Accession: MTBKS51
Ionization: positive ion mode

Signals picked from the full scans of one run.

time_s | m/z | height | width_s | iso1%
1067 | 595.596 | 9.1e1 | 5 | -
1067 | 525.507 | 8.9e1 | 5 | -
1067 | 555.458 | 8.5e1 | 3 | -
1067 | 621.606 | 8.1e1 | 4 | -
1067 | 717.572 | 6.6e1 | 4 | -
1067 | 367.315 | 5.7e1 | 6 | -
1067 | 439.390 | 1.0e2 | 3 | -
1067 | 616.467 | 8.8e1 | 7 | -
1067 | 690.682 | 7.3e1 | 5 | -
1067 | 393.312 | 7.3e1 | 4 | -
1067 | 660.506 | 5.8e1 | 10 | -
1068 | 714.594 | 1.1e2 | 4 | -
1068 | 658.624 | 9.7e1 | 4 | -
1068 | 482.829 | 5.4e1 | 5 | -
1069 | 193.983 | 1.2e2 | 3 | -
1069 | 104.010 | 1.2e2 | 2 | -
1069 | 445.790 | 8.6e1 | 5 | -
1070 | 195.996 | 5.8e1 | 5 | -
1071 | 189.962 | 4.1e1 | 3 | -
1071 | 170.964 | 6.1e1 | 3 | -
1072 | 328.887 | 7.1e1 | 7 | -
1072 | 139.990 | 5.7e1 | 2 | -
1072 | 130.010 | 9.9e1 | 11 | -
1072 | 109.021 | 4.2e1 | 11 | -
1072 | 253.840 | 3.4e1 | 7 | -
1073 | 307.878 | 5.6e1 | 6 | -
1073 | 279.860 | 5.1e1 | 3 | -
1073 | 178.993 | 3.7e1 | 8 | -
1073 | 146.980 | 5.7e1 | 9 | -
1073 | 115.966 | 5.5e1 | 4 | -
1073 | 102.015 | 5.4e1 | 18 | -
1073 | 137.969 | 4.1e1 | 5 | -
1074 | 277.863 | 9.6e1 | 8 | -
1074 | 156.973 | 9.4e1 | 13 | -
1074 | 138.996 | 6.2e1 | 10 | -
1074 | 163.994 | 5.9e1 | 8 | -
1074 | 140.959 | 5.7e1 | 9 | -
1074 | 297.880 | 1.2e2 | 5 | -
1074 | 169.979 | 1.0e2 | 13 | -
1074 | 305.878 | 7.0e1 | 3 | -
1074 | 271.884 | 6.4e1 | 7 | -
1074 | 272.896 | 4.4e1 | 3 | -
1074 | 107.963 | 3.8e1 | 6 | -
1074 | 127.967 | 3.1e1 | 7 | -
1075 | 304.883 | 1.1e2 | 3 | -
1075 | 275.888 | 9.9e1 | 11 | -
1075 | 110.521 | 8.4e1 | 11 | -
1075 | 301.891 | 5.3e1 | 7 | -
1075 | 298.880 | 5.2e1 | 5 | -
1075 | 133.929 | 4.8e1 | 3 | -
1075 | 371.792 | 4.8e1 | 8 | -
1075 | 288.886 | 4.5e1 | 3 | -
1075 | 512.825 | 4.4e1 | 8 | -
1075 | 183.984 | 8.0e1 | 10 | -
1075 | 126.962 | 4.4e1 | 7 | -
1075 | 143.045 | 4.3e1 | 9 | -
1076 | 153.002 | 5.1e1 | 8 | -
1076 | 126.966 | 4.2e1 | 7 | -
1076 | 597.650 | 4.0e1 | 5 | -
1076 | 481.719 | 3.6e1 | 3 | -
1077 | 408.787 | 1.2e2 | 16 | -
1077 | 304.889 | 1.1e2 | 4 | -
1077 | 171.994 | 1.0e2 | 12 | -
1077 | 453.784 | 8.0e1 | 5 | -
1077 | 129.956 | 4.2e1 | 10 | -
1077 | 406.792 | 4.2e1 | 11 | -
1077 | 293.862 | 3.9e1 | 4 | -
1077 | 176.974 | 3.6e1 | 9 | -
1077 | 131.974 | 3.5e1 | 5 | -
1077 | 525.714 | 3.2e1 | 5 | -
1077 | 330.792 | 3.0e1 | 3 | -
1078 | 147.970 | 1.0e2 | 14 | -
1078 | 254.861 | 9.8e1 | 11 | -
1078 | 361.801 | 5.4e1 | 3 | -
1078 | 155.991 | 7.0e1 | 8 | -
1078 | 480.714 | 5.9e1 | 4 | -
1078 | 112.961 | 5.3e1 | 18 | -
1078 | 404.804 | 4.3e1 | 6 | -
1078 | 286.890 | 3.3e1 | 6 | -
1079 | 256.879 | 6.6e1 | 9 | -
1079 | 263.866 | 6.0e1 | 19 | -
1079 | 117.935 | 3.5e1 | 9 | -
1080 | 297.881 | 9.7e1 | 5 | -
1080 | 247.944 | 6.3e1 | 16 | -
1080 | 481.725 | 3.7e1 | 3 | -
1080 | 305.889 | 4.5e1 | 6 | -
1080 | 509.717 | 4.2e1 | 13 | -
1081 | 288.890 | 6.1e1 | 7 | -
1081 | 260.882 | 4.6e1 | 6 | -
1081 | 129.961 | 4.1e1 | 3 | -
1081 | 361.796 | 3.5e1 | 10 | -
1082 | 304.893 | 6.9e1 | 4 | -
1082 | 276.895 | 6.3e1 | 7 | -
1082 | 480.718 | 6.2e1 | 7 | -
1082 | 244.871 | 4.3e1 | 7 | -
1082 | 259.889 | 9.3e1 | 16 | -
1082 | 318.792 | 7.3e1 | 11 | 14
1082 | 156.969 | 6.3e1 | 7 | -
1082 | 241.885 | 3.8e1 | 11 | -
1083 | 115.969 | 7.0e1 | 20 | -
